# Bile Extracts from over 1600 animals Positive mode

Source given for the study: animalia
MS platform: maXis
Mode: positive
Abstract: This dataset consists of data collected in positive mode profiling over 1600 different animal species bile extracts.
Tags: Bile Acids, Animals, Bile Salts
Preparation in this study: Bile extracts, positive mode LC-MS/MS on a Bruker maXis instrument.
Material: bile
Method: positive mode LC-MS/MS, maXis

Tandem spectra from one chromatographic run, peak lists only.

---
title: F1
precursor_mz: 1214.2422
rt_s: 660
mz_values: [118.0831, 167.0598, 239.0906, 429.0724, 430.1079, 998.1022, 1075.0945, 1075.2959, 1076.2175, 1076.2897, 1077.1201, 1077.2847, 1078.1691, 1078.2948, 1079.1304, 1079.1967, 1079.2773, 1080.1702, 1080.2842, 1081.3142, 1082.3147, 1152.2677, 1211.0205, 1211.0916, 1211.2539, 1212.1903, 1212.2615, 1214.2257]
intensity_values: [4, 4, 7, 4, 3, 2, 4, 33, 11, 32, 5, 42, 5, 26, 3, 7, 17, 4, 8, 3, 3, 3, 3, 6, 18, 15, 37, 100]

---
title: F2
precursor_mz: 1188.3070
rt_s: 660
mz_values: [179.0491, 253.0688, 467.1016, 468.1022, 541.1180, 542.0474, 542.1227, 543.1177, 544.1132, 549.1434, 550.1381, 615.1468, 616.1403, 623.1578, 624.1542, 625.1572, 626.1526, 697.1761, 698.1822, 699.1644, 1119.3188, 1120.3264, 1121.1981, 1121.3147, 1122.2316, 1122.3179, 1123.3126, 1124.3062]
intensity_values: [15, 13, 44, 27, 100, 11, 53, 37, 10, 28, 12, 20, 17, 81, 38, 27, 11, 25, 16, 17, 84, 76, 14, 78, 17, 53, 33, 10]

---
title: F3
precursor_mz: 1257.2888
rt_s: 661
mz_values: [167.0381, 239.0798, 541.1281, 581.1335, 615.0971, 623.1294, 624.1864, 1119.0858, 1119.2010, 1119.3176, 1120.1161, 1120.3202, 1121.0514, 1121.3177, 1121.9633, 1122.1642, 1122.3290, 1123.1414, 1123.2183, 1123.2931, 1124.3202, 1125.2869, 1125.3612]
intensity_values: [3, 3, 3, 3, 3, 4, 3, 4, 10, 78, 9, 100, 5, 73, 3, 7, 42, 4, 8, 31, 17, 6, 5]

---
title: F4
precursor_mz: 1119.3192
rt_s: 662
mz_values: [167.0588, 223.0641, 225.0429, 239.0955, 241.1019, 285.0038, 299.0630, 300.0674, 301.0680, 355.0692, 356.0008, 356.0620, 357.0741, 359.0015, 359.0382, 360.0333, 361.0275, 371.1000, 372.0929, 373.0918, 374.0865, 415.0371, 429.0937, 430.0853, 431.0735, 432.0963, 446.0893, 1119.3136]
intensity_values: [12, 18, 10, 29, 10, 21, 40, 18, 12, 72, 10, 28, 34, 13, 22, 22, 10, 39, 13, 20, 16, 16, 28, 14, 13, 10, 10, 100]

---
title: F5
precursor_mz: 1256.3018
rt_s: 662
mz_values: [239.0925, 295.1172, 541.1218, 542.0844, 549.1519, 615.1708, 625.1448, 1012.1866, 1119.0406, 1119.0936, 1119.1825, 1119.3252, 1120.0590, 1120.2030, 1120.3171, 1121.0662, 1121.1155, 1121.3209, 1122.1064, 1122.3212, 1123.1376, 1123.3199, 1124.2317, 1124.3142, 1125.3138, 1142.2789]
intensity_values: [3, 3, 5, 3, 3, 4, 4, 3, 5, 6, 11, 72, 3, 15, 94, 3, 4, 100, 3, 53, 5, 20, 6, 8, 4, 3]

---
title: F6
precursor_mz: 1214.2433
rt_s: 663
mz_values: [118.0464, 118.0900, 135.0283, 162.0221, 226.9567, 239.0937, 355.0721, 541.0773, 541.1251, 542.1194, 581.1377, 1075.1130, 1075.2959, 1076.1389, 1076.3059, 1077.1605, 1077.2922, 1078.0735, 1078.2661, 1079.1543, 1079.2959, 1080.2422, 1080.2908, 1081.2819, 1210.2455, 1211.2469, 1212.2587, 1214.2478]
intensity_values: [3, 9, 5, 3, 3, 6, 6, 3, 4, 4, 3, 3, 43, 5, 31, 9, 49, 4, 32, 3, 20, 7, 9, 3, 4, 35, 45, 100]

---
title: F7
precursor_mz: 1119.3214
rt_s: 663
mz_values: [167.0609, 168.0639, 223.0663, 226.0499, 239.0956, 282.0556, 297.0826, 299.0595, 300.0651, 301.0601, 355.0656, 356.0630, 357.0668, 359.0290, 360.0254, 361.0264, 371.1025, 372.1002, 373.0872, 374.0826, 415.0433, 417.0211, 429.0908, 430.0943, 431.0889, 446.1042, 447.1237, 1119.3174]
intensity_values: [20, 8, 12, 11, 33, 8, 11, 38, 12, 9, 58, 48, 32, 31, 13, 16, 35, 15, 24, 9, 10, 12, 22, 21, 15, 8, 10, 100]

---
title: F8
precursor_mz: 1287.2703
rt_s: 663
mz_values: [191.0425, 221.0883, 239.0928, 1119.1691, 1119.3284, 1120.2600, 1120.3198, 1121.2524, 1122.3093, 1285.1289, 1285.2928, 1287.2635]
intensity_values: [4, 5, 5, 4, 12, 6, 12, 6, 7, 7, 39, 100]

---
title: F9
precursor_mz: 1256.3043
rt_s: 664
mz_values: [153.0297, 157.0417, 226.9581, 240.0884, 491.1445, 541.1218, 623.1740, 624.1353, 625.1611, 1119.0396, 1119.1226, 1119.3241, 1120.0017, 1120.0955, 1120.1805, 1120.3171, 1120.8151, 1121.1783, 1121.3176, 1122.3127, 1123.2780, 1123.3281, 1124.0201, 1124.2102, 1124.3143, 1125.2802]
intensity_values: [3, 3, 3, 4, 4, 8, 3, 3, 5, 6, 7, 83, 4, 7, 14, 100, 3, 11, 88, 55, 17, 22, 3, 8, 13, 6]

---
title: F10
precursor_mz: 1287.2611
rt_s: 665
mz_values: [221.0875, 239.0904, 359.0529, 397.2206, 431.0932, 542.0991, 1079.2874, 1119.3267, 1119.3982, 1120.2216, 1120.2861, 1121.2997, 1147.2084, 1285.0291, 1285.2782, 1285.6694, 1287.2622]
intensity_values: [5, 4, 4, 3, 3, 3, 3, 7, 4, 3, 6, 6, 3, 3, 47, 4, 100]

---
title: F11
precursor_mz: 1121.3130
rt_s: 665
mz_values: [167.0612, 227.0434, 239.0878, 298.0639, 299.0572, 300.0618, 301.0061, 301.0575, 355.0488, 355.0745, 356.0739, 357.0700, 359.0225, 360.0368, 361.0215, 371.1042, 372.0926, 373.0888, 375.0970, 429.0893, 430.0868, 431.0865, 432.0936, 445.1181, 447.1319, 1119.0349, 1119.1410, 1119.3118]
intensity_values: [6, 7, 10, 8, 9, 13, 5, 7, 10, 9, 30, 18, 13, 8, 8, 12, 15, 11, 7, 8, 12, 8, 6, 6, 6, 6, 9, 100]

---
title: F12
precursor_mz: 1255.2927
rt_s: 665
mz_values: [135.0128, 239.0906, 541.1367, 543.0742, 549.0906, 611.8875, 623.1444, 1119.1267, 1119.3104, 1119.9550, 1120.1448, 1120.3162, 1120.6384, 1121.0676, 1121.1824, 1121.3137, 1122.3110, 1123.0444, 1123.3060, 1124.2324, 1124.2892]
intensity_values: [4, 10, 5, 4, 7, 4, 5, 7, 94, 5, 10, 100, 5, 4, 21, 100, 47, 4, 21, 4, 9]

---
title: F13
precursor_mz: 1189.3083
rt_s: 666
mz_values: [179.0496, 253.0604, 467.1045, 469.0974, 475.1280, 541.1183, 542.1205, 543.1215, 544.1254, 549.1403, 550.1426, 551.1337, 615.1420, 616.1442, 617.1524, 623.1600, 624.1586, 625.1613, 626.1556, 689.1509, 697.1931, 698.1818, 1119.3158, 1120.3119, 1121.3157, 1122.3104, 1123.3201, 1124.3071]
intensity_values: [12, 15, 32, 15, 11, 100, 39, 40, 19, 19, 17, 10, 29, 13, 12, 77, 34, 23, 10, 10, 12, 23, 74, 78, 69, 45, 30, 13]

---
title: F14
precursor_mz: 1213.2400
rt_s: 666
mz_values: [118.0756, 118.0941, 226.0300, 239.0930, 240.0952, 299.0706, 355.0569, 580.1535, 1075.2896, 1076.2789, 1077.2623, 1078.2745, 1079.2823, 1080.2935, 1081.2909, 1151.2747, 1211.0675, 1211.2334, 1213.2412]
intensity_values: [3, 4, 2, 4, 4, 3, 3, 3, 30, 25, 26, 25, 10, 5, 3, 3, 3, 29, 100]

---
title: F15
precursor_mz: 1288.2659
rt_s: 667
mz_values: [285.0475, 295.1238, 627.1069, 1120.2036, 1120.3162, 1121.2800, 1121.3617, 1122.2932, 1123.3008, 1152.2670, 1153.2566, 1154.2836, 1155.2531, 1285.1904, 1285.2611, 1286.1600, 1286.2770, 1288.2568]
intensity_values: [5, 4, 4, 4, 6, 5, 5, 6, 4, 7, 4, 5, 4, 12, 34, 12, 57, 100]

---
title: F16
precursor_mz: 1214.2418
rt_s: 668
mz_values: [118.0881, 168.0411, 225.0309, 239.0895, 240.0982, 270.9804, 299.0619, 355.0635, 429.0786, 541.1155, 602.9727, 1075.1736, 1075.2585, 1076.1134, 1076.1678, 1076.2941, 1077.2748, 1078.1305, 1078.2769, 1079.2535, 1079.2926, 1080.2743, 1211.0854, 1211.2524, 1212.0786, 1212.2477, 1212.7295, 1214.2374]
intensity_values: [7, 3, 3, 3, 2, 3, 2, 2, 3, 4, 3, 3, 12, 3, 4, 26, 20, 2, 18, 7, 10, 6, 4, 31, 4, 39, 3, 100]

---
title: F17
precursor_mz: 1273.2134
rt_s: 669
mz_values: [125.0744, 239.1010, 253.0613, 467.1001, 541.0996, 615.1193, 623.1674, 624.1715, 697.1767, 1121.3470, 1135.1537, 1135.2312, 1136.2513, 1137.2235, 1138.1321, 1138.2661, 1139.1984, 1269.2791, 1271.0524, 1271.1293, 1271.2239, 1273.2124]
intensity_values: [5, 8, 8, 5, 5, 5, 8, 6, 6, 5, 7, 13, 15, 15, 8, 10, 8, 6, 7, 14, 43, 100]

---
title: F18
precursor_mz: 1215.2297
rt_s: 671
mz_values: [118.0907, 239.0885, 240.0952, 355.0642, 430.8922, 498.9028, 541.1260, 580.1299, 623.1694, 690.1591, 1075.2140, 1075.2825, 1076.2595, 1076.2888, 1077.2734, 1078.0864, 1078.2886, 1079.2794, 1080.2670, 1211.0265, 1211.2101, 1211.2612, 1212.0820, 1212.2531, 1212.9269, 1212.9684, 1213.2273, 1215.2346]
intensity_values: [3, 2, 4, 2, 3, 2, 4, 2, 2, 2, 2, 8, 9, 9, 8, 2, 7, 3, 2, 2, 8, 10, 2, 20, 2, 3, 98, 100]

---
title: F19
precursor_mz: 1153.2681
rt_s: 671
mz_values: [167.0468, 225.0438, 239.0308, 239.0803, 239.0999, 299.0460, 300.0751, 362.9295, 419.9795, 509.1097, 1150.8088, 1151.1074, 1151.2848, 1153.2660]
intensity_values: [5, 6, 5, 6, 5, 8, 5, 7, 5, 5, 5, 7, 35, 100]

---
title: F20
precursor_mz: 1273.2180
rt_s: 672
mz_values: [132.0852, 132.1030, 156.9899, 167.0620, 212.0128, 225.0428, 226.9581, 239.0997, 355.0500, 401.1201, 467.1031, 549.1452, 623.1377, 863.5969, 1135.2385, 1135.3054, 1136.1915, 1136.2625, 1137.1431, 1137.2483, 1138.1663, 1138.2251, 1139.2544, 1271.0309, 1271.2092, 1273.2040]
intensity_values: [4, 6, 4, 6, 4, 4, 4, 4, 6, 5, 4, 6, 4, 4, 15, 7, 5, 14, 5, 11, 5, 10, 7, 5, 44, 100]

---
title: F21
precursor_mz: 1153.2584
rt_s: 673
mz_values: [158.9605, 226.9442, 239.0633, 299.0660, 300.0623, 355.0609, 362.9275, 371.0666, 429.0858, 503.0595, 714.1191, 1139.7671, 1141.9073, 1151.2740, 1153.2645]
intensity_values: [4, 7, 4, 7, 5, 5, 5, 4, 5, 4, 5, 4, 5, 27, 100]

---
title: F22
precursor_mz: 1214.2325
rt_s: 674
mz_values: [118.0857, 167.0586, 294.9406, 295.1044, 297.0668, 355.0770, 430.9265, 1017.1771, 1075.2515, 1075.2926, 1076.1379, 1076.2738, 1077.2820, 1078.2572, 1079.2144, 1079.2997, 1080.2885, 1081.2865, 1211.0607, 1211.1477, 1211.2749, 1212.0106, 1212.0947, 1212.2623, 1214.2354]
intensity_values: [4, 2, 2, 2, 2, 3, 3, 2, 5, 5, 2, 13, 10, 7, 3, 5, 2, 2, 2, 3, 17, 3, 3, 25, 100]

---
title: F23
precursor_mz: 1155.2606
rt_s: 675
mz_values: [109.0776, 135.0200, 167.0537, 168.0511, 226.9479, 237.0881, 239.0422, 239.0957, 355.0697, 359.0244, 429.0692, 541.1066, 639.0627, 1009.0468, 1151.1368, 1151.2214, 1151.2869, 1151.9303, 1152.1226, 1152.2844, 1152.9296, 1153.0156, 1153.1353, 1153.2720, 1155.2590]
intensity_values: [6, 7, 6, 7, 18, 10, 9, 10, 23, 11, 10, 6, 8, 7, 8, 11, 15, 6, 6, 23, 6, 5, 20, 84, 100]

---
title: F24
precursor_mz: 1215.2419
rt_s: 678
mz_values: [226.9516, 239.0905, 285.0429, 300.0622, 371.0979, 373.0776, 541.0674, 541.1204, 594.9384, 1075.2048, 1075.2635, 1075.3320, 1076.2960, 1076.3396, 1077.2286, 1077.2990, 1078.2004, 1078.3098, 1079.2928, 1211.2772, 1211.9364, 1212.0654, 1212.2708, 1212.8280, 1212.9969, 1213.2305, 1213.3916, 1215.2242]
intensity_values: [5, 3, 3, 3, 3, 3, 3, 5, 3, 3, 3, 3, 3, 4, 3, 9, 4, 3, 5, 17, 3, 4, 23, 3, 4, 100, 3, 90]

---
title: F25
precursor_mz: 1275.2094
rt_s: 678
mz_values: [167.0419, 175.0338, 226.9606, 239.1038, 541.0904, 541.1178, 623.1399, 624.8534, 1135.2797, 1136.2433, 1137.1655, 1137.2634, 1138.2542, 1139.2313, 1139.2921, 1141.2357, 1211.2239, 1271.0880, 1271.1294, 1271.2223, 1272.2338, 1272.9232, 1273.0204, 1273.2185, 1275.2051]
intensity_values: [4, 6, 6, 4, 5, 6, 6, 4, 13, 17, 4, 16, 12, 6, 5, 7, 4, 4, 7, 16, 37, 6, 5, 100, 84]

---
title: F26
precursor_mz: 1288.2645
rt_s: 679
mz_values: [239.0990, 359.0459, 360.0170, 368.1044, 467.0777, 541.1180, 611.0007, 615.1052, 625.1584, 655.1408, 729.1380, 1151.2457, 1153.2714, 1156.3003, 1225.1089, 1225.3169, 1244.1602, 1285.2797, 1286.1631, 1286.2708, 1288.2555]
intensity_values: [4, 6, 5, 4, 5, 13, 4, 5, 5, 6, 7, 6, 6, 4, 5, 11, 4, 28, 10, 43, 100]

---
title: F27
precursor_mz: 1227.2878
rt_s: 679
mz_values: [135.0191, 221.0917, 223.0482, 226.9250, 239.0934, 299.0559, 355.0741, 356.0646, 357.0529, 357.0768, 447.1259, 525.0413, 541.1052, 543.0992, 640.0934, 1165.3230, 1223.3179, 1225.1370, 1225.2589, 1225.3109, 1227.2946]
intensity_values: [4, 4, 4, 4, 7, 7, 4, 5, 6, 7, 6, 5, 5, 4, 5, 4, 5, 8, 24, 46, 100]

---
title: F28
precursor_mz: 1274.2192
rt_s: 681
mz_values: [239.0936, 697.1793, 803.9155, 1135.0472, 1135.2589, 1136.2485, 1137.1735, 1137.2523, 1138.1833, 1138.2322, 1139.2749, 1140.2769, 1211.2919, 1270.9812, 1271.1238, 1271.2341, 1271.7850, 1271.9639, 1272.0261, 1272.2318, 1274.2058]
intensity_values: [5, 4, 5, 7, 14, 8, 7, 20, 7, 11, 5, 5, 5, 6, 11, 37, 4, 6, 11, 57, 100]

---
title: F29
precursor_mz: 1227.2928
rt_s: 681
mz_values: [105.0708, 135.0236, 167.0486, 223.0652, 239.0996, 299.0611, 300.0738, 310.9278, 355.0764, 356.0623, 357.0549, 358.0385, 359.9698, 361.0364, 371.0789, 371.1142, 372.1020, 373.1036, 543.1154, 1225.0256, 1225.3035, 1227.3024]
intensity_values: [5, 6, 7, 6, 9, 15, 5, 5, 13, 14, 5, 5, 7, 6, 6, 7, 6, 5, 6, 5, 64, 100]

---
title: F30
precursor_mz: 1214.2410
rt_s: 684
mz_values: [167.0569, 209.0385, 295.1008, 369.1155, 655.1332, 771.1890, 1075.2354, 1075.2944, 1076.1675, 1076.3031, 1077.1890, 1077.2872, 1078.2930, 1079.2589, 1151.2751, 1152.2845, 1211.0746, 1211.2598, 1212.2448, 1212.6023, 1214.2438]
intensity_values: [3, 3, 3, 3, 3, 2, 5, 5, 3, 6, 2, 3, 3, 3, 3, 2, 4, 34, 42, 3, 100]

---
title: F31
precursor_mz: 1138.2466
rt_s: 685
mz_values: [135.0269, 167.0558, 226.9497, 299.0500, 355.0658, 357.0602, 360.0650, 431.0555, 489.0662, 1001.2665, 1003.2160, 1135.0823, 1135.1831, 1135.2542, 1136.0258, 1136.0930, 1136.2563, 1136.3423, 1138.2341]
intensity_values: [9, 12, 16, 12, 20, 9, 11, 8, 9, 8, 8, 13, 22, 60, 9, 10, 45, 17, 100]

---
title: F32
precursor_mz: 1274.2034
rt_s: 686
mz_values: [167.0534, 221.0461, 226.9523, 239.0816, 415.0370, 549.1353, 551.1219, 1135.2465, 1136.2479, 1136.3303, 1137.1703, 1137.2372, 1137.2985, 1138.1949, 1138.2664, 1139.2375, 1140.2877, 1269.3142, 1270.3279, 1270.9850, 1271.2141, 1271.9138, 1271.9993, 1272.2241, 1272.6843, 1274.2021]
intensity_values: [3, 2, 4, 5, 2, 3, 2, 4, 8, 3, 2, 8, 6, 4, 6, 3, 3, 2, 3, 2, 23, 3, 3, 32, 2, 100]

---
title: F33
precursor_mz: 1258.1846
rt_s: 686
mz_values: [167.0545, 225.0408, 226.9514, 239.0922, 299.0591, 360.0264, 494.0217, 674.9961, 1119.3348, 1120.2563, 1120.3094, 1121.2288, 1121.2759, 1122.1871, 1122.2828, 1123.2080, 1123.2861, 1124.3206, 1255.0458, 1255.1416, 1255.1987, 1256.1827, 1258.1761]
intensity_values: [8, 6, 6, 16, 7, 8, 6, 6, 7, 11, 11, 11, 15, 6, 9, 5, 9, 6, 9, 35, 40, 100, 84]

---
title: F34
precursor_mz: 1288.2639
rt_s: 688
mz_values: [135.0131, 223.0603, 299.0484, 300.0671, 541.1040, 668.9910, 729.1011, 1151.1517, 1151.2948, 1152.1692, 1152.2953, 1153.1266, 1153.3097, 1154.2207, 1154.2882, 1155.2078, 1155.2683, 1156.2577, 1227.2920, 1242.1622, 1285.0233, 1285.1312, 1285.2791, 1285.8857, 1286.1023, 1286.2845, 1288.2649]
intensity_values: [4, 4, 6, 4, 7, 3, 5, 4, 26, 4, 17, 4, 12, 6, 12, 7, 10, 3, 4, 4, 3, 6, 34, 3, 6, 56, 100]

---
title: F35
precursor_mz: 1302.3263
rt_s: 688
mz_values: [149.0406, 221.0883, 223.0677, 239.0826, 297.0706, 299.0448, 301.0665, 357.0744, 359.0468, 371.0912, 373.1076, 429.0679, 430.3360, 431.0854, 433.0585, 446.0923, 447.1049, 676.0900, 939.4625, 1116.9846, 1167.2955, 1299.0609, 1299.1832, 1299.3318, 1300.2101, 1300.3279, 1302.3274]
intensity_values: [3, 3, 4, 7, 3, 4, 4, 9, 4, 9, 3, 3, 3, 5, 3, 3, 5, 4, 3, 4, 4, 4, 14, 53, 23, 82, 100]

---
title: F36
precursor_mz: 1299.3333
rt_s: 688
mz_values: [223.0654, 239.0941, 240.0914, 299.0632, 301.0422, 355.0207, 355.0693, 356.0733, 357.0675, 359.0358, 370.9919, 371.1008, 372.0972, 373.0724, 373.0980, 374.0816, 429.0832, 430.0463, 430.0901, 431.0956, 445.1185, 447.1146, 504.0940, 541.1235, 615.1229, 1167.3005, 1227.3015, 1299.3251]
intensity_values: [10, 17, 10, 23, 8, 6, 47, 29, 23, 23, 6, 31, 26, 12, 12, 14, 18, 8, 15, 10, 10, 18, 9, 9, 7, 7, 7, 100]

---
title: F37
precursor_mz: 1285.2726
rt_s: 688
mz_values: [239.0885, 241.0944, 355.0780, 357.0768, 416.0131, 430.0583, 445.0992, 492.0495, 893.0224, 998.1625, 1057.1017, 1150.2869, 1151.2754, 1152.2474, 1153.2460, 1153.3035, 1154.2421, 1281.1863, 1283.3760, 1285.2758]
intensity_values: [12, 9, 14, 7, 7, 8, 7, 8, 7, 7, 10, 6, 18, 11, 13, 12, 11, 6, 7, 100]

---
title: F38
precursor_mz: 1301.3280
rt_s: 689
mz_values: [239.0969, 297.0884, 299.0646, 300.0691, 355.0795, 356.0748, 357.0688, 358.0673, 359.0344, 360.9909, 361.0314, 371.1027, 372.1022, 373.0386, 373.0708, 373.0947, 374.0861, 429.0772, 430.0824, 431.0804, 445.1318, 447.1173, 448.1149, 1298.9901, 1299.0500, 1299.1268, 1299.3342, 1301.3276]
intensity_values: [3, 3, 7, 3, 8, 8, 11, 7, 4, 3, 2, 8, 9, 2, 5, 8, 2, 5, 5, 5, 3, 4, 6, 2, 3, 6, 57, 100]

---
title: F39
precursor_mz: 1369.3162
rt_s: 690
mz_values: [285.0381, 359.0567, 360.0530, 433.0736, 467.0923, 468.1035, 469.0833, 541.1235, 542.1240, 543.1176, 544.1265, 615.1385, 616.1403, 617.1478, 689.1589, 729.1603, 730.1421, 803.1674, 804.1805, 805.1710, 1299.3436, 1300.3198, 1301.3311, 1302.2607, 1302.3297, 1303.3251, 1322.3068, 1367.2734]
intensity_values: [12, 29, 10, 14, 27, 11, 9, 100, 58, 38, 15, 32, 17, 14, 8, 12, 8, 18, 12, 17, 23, 25, 30, 9, 21, 10, 8, 7]

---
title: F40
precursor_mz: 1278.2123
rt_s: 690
mz_values: [239.0998, 668.9658, 1273.2062, 1274.2167, 1274.4847, 1274.9373, 1275.2085, 1275.6273, 1275.8715, 1275.9578, 1276.2141, 1278.1986]
intensity_values: [4, 3, 21, 47, 2, 4, 99, 3, 3, 6, 100, 38]

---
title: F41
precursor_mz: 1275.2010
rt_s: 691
mz_values: [132.1048, 239.1006, 474.9810, 534.9795, 1136.2322, 1136.2797, 1137.2402, 1138.1467, 1138.2343, 1139.2238, 1271.0839, 1271.2274, 1272.1985, 1272.8942, 1273.0640, 1273.2047, 1275.1967]
intensity_values: [2, 3, 2, 2, 2, 3, 2, 2, 2, 2, 3, 9, 15, 4, 14, 76, 100]

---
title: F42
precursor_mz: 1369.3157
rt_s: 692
mz_values: [285.0381, 359.0574, 360.0598, 433.0720, 434.0699, 467.1011, 468.1045, 469.0905, 541.1182, 542.1225, 543.1196, 544.1143, 615.1356, 616.1347, 617.1295, 729.1358, 803.1763, 804.1695, 805.1619, 1299.3228, 1300.3304, 1301.3125, 1302.3204, 1303.2825, 1303.3280, 1304.3097, 1322.3308, 1366.2446]
intensity_values: [9, 33, 10, 16, 9, 32, 16, 10, 100, 57, 45, 12, 30, 22, 16, 7, 22, 18, 10, 22, 32, 27, 19, 11, 11, 10, 6, 10]

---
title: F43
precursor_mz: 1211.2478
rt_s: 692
mz_values: [147.0584, 239.0811, 299.0597, 371.0802, 534.9750, 541.1028, 549.0164, 1098.7727, 1147.1672, 1208.3107, 1211.2505]
intensity_values: [8, 9, 18, 8, 8, 9, 10, 8, 8, 11, 100]

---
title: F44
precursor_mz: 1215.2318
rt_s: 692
mz_values: [115.0757, 239.1023, 475.0003, 1198.4825, 1211.2550, 1211.3654, 1212.0111, 1212.1016, 1212.2513, 1212.6488, 1212.8049, 1213.2317, 1215.2256]
intensity_values: [1, 1, 1, 1, 6, 3, 2, 2, 13, 2, 1, 100, 94]

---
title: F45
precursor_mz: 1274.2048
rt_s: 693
mz_values: [135.0057, 239.0871, 429.0911, 1136.2588, 1137.2584, 1138.2761, 1271.2183, 1272.0804, 1272.2208, 1274.1945]
intensity_values: [3, 3, 3, 3, 4, 4, 20, 5, 30, 100]

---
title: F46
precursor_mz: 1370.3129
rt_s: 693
mz_values: [285.0356, 359.0571, 360.0504, 361.0535, 433.0704, 467.0977, 468.0974, 541.1154, 542.1167, 543.1154, 544.1193, 545.1224, 615.1407, 616.1375, 617.1231, 729.1455, 730.1470, 803.1739, 804.1693, 805.1589, 877.1882, 1299.3268, 1300.3248, 1301.3300, 1302.3231, 1303.3224, 1304.3274, 1322.3041]
intensity_values: [9, 29, 8, 9, 15, 29, 8, 100, 38, 32, 13, 6, 27, 21, 9, 7, 10, 19, 9, 14, 6, 18, 25, 30, 18, 12, 7, 8]

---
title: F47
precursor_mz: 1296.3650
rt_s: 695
mz_values: [167.0541, 223.0601, 225.0453, 239.0941, 297.0642, 297.0916, 299.0569, 300.0605, 301.0504, 355.0670, 356.0678, 357.0579, 358.0651, 359.0204, 360.0357, 371.0977, 372.0947, 373.0902, 429.0847, 430.0860, 431.0872, 432.0748, 445.1181, 446.1194, 447.1103, 503.0959, 519.1405, 1293.2485]
intensity_values: [12, 17, 9, 25, 10, 18, 64, 17, 14, 100, 41, 22, 16, 21, 15, 94, 43, 33, 57, 33, 12, 10, 50, 24, 29, 13, 8, 12]

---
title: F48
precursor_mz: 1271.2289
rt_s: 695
mz_values: [158.9713, 1136.2863, 1271.2380]
intensity_values: [16, 17, 100]

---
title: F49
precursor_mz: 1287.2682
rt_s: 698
mz_values: [239.0912, 355.0637, 549.0520, 1285.0554, 1285.2314, 1285.2975, 1287.2690]
intensity_values: [5, 6, 5, 5, 25, 30, 100]

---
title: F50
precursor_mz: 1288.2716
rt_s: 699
mz_values: [239.0798, 297.0793, 299.0492, 355.0656, 376.0775, 415.0528, 503.1128, 1285.1824, 1285.2754, 1286.1501, 1286.2803, 1288.2660]
intensity_values: [7, 8, 6, 11, 7, 8, 6, 19, 46, 12, 46, 100]

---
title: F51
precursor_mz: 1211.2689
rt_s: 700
mz_values: [167.0556, 221.0837, 239.0941, 758.0700, 805.8710, 817.9924, 980.0892, 1140.2527, 1209.2667]
intensity_values: [41, 53, 100, 33, 29, 29, 27, 34, 38]
